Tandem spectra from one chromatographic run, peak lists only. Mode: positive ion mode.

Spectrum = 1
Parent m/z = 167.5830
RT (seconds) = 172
Product m/z | I(rel)
:--- | :---
119.935 | 43
124.006 | 47
124.954 | 43
125.037 | 50
130.062 | 38
139.021 | 38
152.977 | 48
154.070 | 41
159.078 | 100
160.056 | 45
162.033 | 37
166.046 | 44
//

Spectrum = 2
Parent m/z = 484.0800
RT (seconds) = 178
Product m/z | I(rel)
:--- | :---
45.030 | 13
127.032 | 10
127.077 | 10
177.999 | 12
185.042 | 70
303.045 | 37
304.054 | 11
311.144 | 12
323.024 | 11
324.030 | 52
325.031 | 71
333.055 | 10
335.059 | 12
341.001 | 25
343.034 | 13
349.202 | 12
357.930 | 11
359.000 | 15
359.045 | 11
360.004 | 10
377.014 | 28
378.028 | 15
396.017 | 13
403.048 | 27
404.060 | 13
405.033 | 12
412.061 | 14
419.847 | 10
451.112 | 10
459.088 | 8
480.760 | 10
484.076 | 100
//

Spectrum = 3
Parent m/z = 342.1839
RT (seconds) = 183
Product m/z | I(rel)
:--- | :---
48.051 | 3
77.053 | 4
92.049 | 3
101.026 | 4
109.077 | 13
117.070 | 16
121.087 | 3
135.059 | 4
136.077 | 3
145.066 | 12
161.055 | 9
173.965 | 3
198.061 | 9
198.099 | 3
209.113 | 8
211.125 | 32
212.125 | 6
216.102 | 13
217.042 | 3
225.138 | 6
228.015 | 4
251.115 | 8
252.122 | 5
279.116 | 14
280.119 | 3
282.118 | 4
283.045 | 3
297.123 | 100
298.125 | 26
299.123 | 5
305.100 | 4
324.174 | 6
325.176 | 5
328.105 | 9
340.201 | 3
342.182 | 24
//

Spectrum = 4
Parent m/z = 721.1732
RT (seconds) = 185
Product m/z | I(rel)
:--- | :---
93.941 | 4
143.053 | 5
226.948 | 5
232.099 | 4
243.053 | 4
260.978 | 4
271.991 | 4
295.142 | 4
328.107 | 11
361.992 | 4
391.980 | 5
392.049 | 100
392.199 | 5
392.313 | 4
393.053 | 34
393.970 | 4
394.045 | 55
395.045 | 22
396.036 | 4
428.907 | 5
440.885 | 5
506.126 | 4
623.669 | 4
674.203 | 4
721.164 | 13
//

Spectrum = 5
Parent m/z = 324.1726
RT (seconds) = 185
Product m/z | I(rel)
:--- | :---
49.908 | 5
151.952 | 5
157.016 | 6
163.056 | 6
167.006 | 5
184.054 | 5
188.107 | 5
191.116 | 6
191.976 | 7
204.074 | 5
207.113 | 7
209.107 | 33
211.105 | 6
214.012 | 5
214.037 | 5
216.101 | 51
217.108 | 9
218.105 | 9
236.149 | 6
242.129 | 6
251.117 | 100
252.123 | 23
259.222 | 5
260.021 | 7
263.116 | 12
264.125 | 6
279.114 | 12
284.110 | 6
296.177 | 11
306.258 | 7
313.081 | 5
314.152 | 5
322.060 | 8
322.111 | 5
322.151 | 4
324.170 | 22
//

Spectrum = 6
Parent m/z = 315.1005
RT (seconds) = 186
Product m/z | I(rel)
:--- | :---
148.110 | 3
174.962 | 3
178.076 | 4
191.120 | 6
196.040 | 3
203.086 | 3
207.111 | 6
211.057 | 4
211.985 | 4
212.040 | 5
215.047 | 3
215.120 | 3
225.037 | 4
227.051 | 5
239.046 | 7
242.082 | 5
253.057 | 3
254.083 | 7
256.090 | 6
257.058 | 8
260.087 | 3
269.093 | 9
270.086 | 6
271.053 | 6
272.088 | 6
282.113 | 3
291.934 | 3
297.086 | 44
297.143 | 3
298.087 | 7
300.073 | 4
300.111 | 4
307.141 | 3
311.084 | 3
313.150 | 6
315.097 | 100
//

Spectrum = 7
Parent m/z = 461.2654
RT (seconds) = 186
Product m/z | I(rel)
:--- | :---
180.956 | 8
205.098 | 4
215.935 | 5
223.104 | 4
238.123 | 7
240.994 | 5
241.093 | 4
242.127 | 100
243.131 | 12
255.258 | 6
260.142 | 6
264.900 | 5
265.133 | 5
272.041 | 4
297.098 | 5
303.044 | 5
328.126 | 5
353.006 | 5
356.215 | 5
362.925 | 6
377.163 | 4
392.044 | 8
402.230 | 5
402.925 | 6
416.168 | 5
//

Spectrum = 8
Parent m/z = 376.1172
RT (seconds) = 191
Product m/z | I(rel)
:--- | :---
120.084 | 6
121.089 | 6
134.051 | 6
136.075 | 7
149.070 | 23
150.064 | 10
151.073 | 6
162.080 | 12
163.076 | 8
225.115 | 7
236.116 | 7
252.109 | 6
254.132 | 12
259.847 | 7
263.098 | 6
264.120 | 6
266.125 | 11
267.129 | 11
267.302 | 7
268.142 | 6
278.128 | 10
280.148 | 6
282.124 | 61
283.122 | 13
296.134 | 17
297.146 | 100
298.151 | 15
299.128 | 7
299.157 | 14
300.142 | 7
307.894 | 6
311.217 | 7
328.116 | 15
336.124 | 6
374.230 | 7
376.115 | 39
//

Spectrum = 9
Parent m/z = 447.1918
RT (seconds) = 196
Product m/z | I(rel)
:--- | :---
96.054 | 4
176.093 | 3
191.117 | 4
212.069 | 3
218.129 | 4
259.165 | 3
259.197 | 4
282.072 | 3
293.132 | 4
301.907 | 3
326.981 | 6
327.100 | 4
329.140 | 4
340.903 | 4
343.100 | 3
350.681 | 4
359.151 | 4
363.172 | 3
373.157 | 5
389.653 | 4
391.108 | 3
391.147 | 3
400.958 | 4
414.165 | 4
423.152 | 5
438.164 | 3
439.162 | 4
445.159 | 4
447.189 | 100
//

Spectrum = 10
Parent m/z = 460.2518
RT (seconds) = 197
Product m/z | I(rel)
:--- | :---
139.047 | 5
140.066 | 6
236.003 | 6
254.130 | 5
257.955 | 7
275.149 | 7
296.180 | 8
297.187 | 8
304.165 | 6
306.158 | 4
312.173 | 6
313.171 | 5
326.099 | 5
326.195 | 4
327.197 | 12
356.200 | 18
357.199 | 13
358.210 | 4
375.216 | 4
375.989 | 5
379.233 | 5
392.047 | 4
392.199 | 6
398.248 | 8
400.223 | 10
401.237 | 7
412.211 | 5
418.160 | 4
428.231 | 4
437.163 | 5
458.272 | 5
460.249 | 100
//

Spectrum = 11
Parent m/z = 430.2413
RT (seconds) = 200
Product m/z | I(rel)
:--- | :---
46.954 | 5
49.040 | 8
110.061 | 6
143.163 | 8
145.074 | 6
189.050 | 5
191.086 | 5
191.119 | 16
192.128 | 5
208.028 | 5
236.067 | 5
237.010 | 5
255.134 | 8
262.969 | 6
268.158 | 5
280.150 | 6
283.176 | 5
284.143 | 6
284.181 | 4
292.158 | 5
298.204 | 5
304.103 | 6
308.188 | 6
312.180 | 5
326.191 | 49
327.192 | 22
340.157 | 5
342.223 | 7
343.222 | 6
352.214 | 5
355.179 | 5
370.221 | 18
371.220 | 6
393.674 | 6
427.260 | 9
430.239 | 100
//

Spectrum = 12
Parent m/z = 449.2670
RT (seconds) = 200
Product m/z | I(rel)
:--- | :---
115.036 | 5
118.068 | 5
119.069 | 5
132.079 | 19
135.055 | 4
149.068 | 4
155.136 | 4
158.050 | 4
159.090 | 6
163.097 | 8
164.059 | 4
166.140 | 4
173.097 | 5
174.066 | 7
176.085 | 8
177.105 | 5
189.099 | 9
190.113 | 7
191.118 | 18
192.119 | 7
196.096 | 4
218.129 | 18
220.156 | 4
231.127 | 7
259.156 | 46
260.159 | 12
261.177 | 4
275.155 | 4
338.148 | 4
341.210 | 4
364.177 | 6
379.207 | 5
390.187 | 8
421.443 | 4
447.193 | 6
449.265 | 100
//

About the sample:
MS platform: maXis
Preparation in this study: Compounds in DMSO at 10 mM, pooled from plate wells, analysed by LC-MS/MS on a maXis qTOF.
Sample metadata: run type: standard; source collection: NIH clinical collection plate; extract: DMSO; material: pooled drug library compounds in DMSO
Title: FDA(Selleckchemicals) NIHcollectionIandII
Accession: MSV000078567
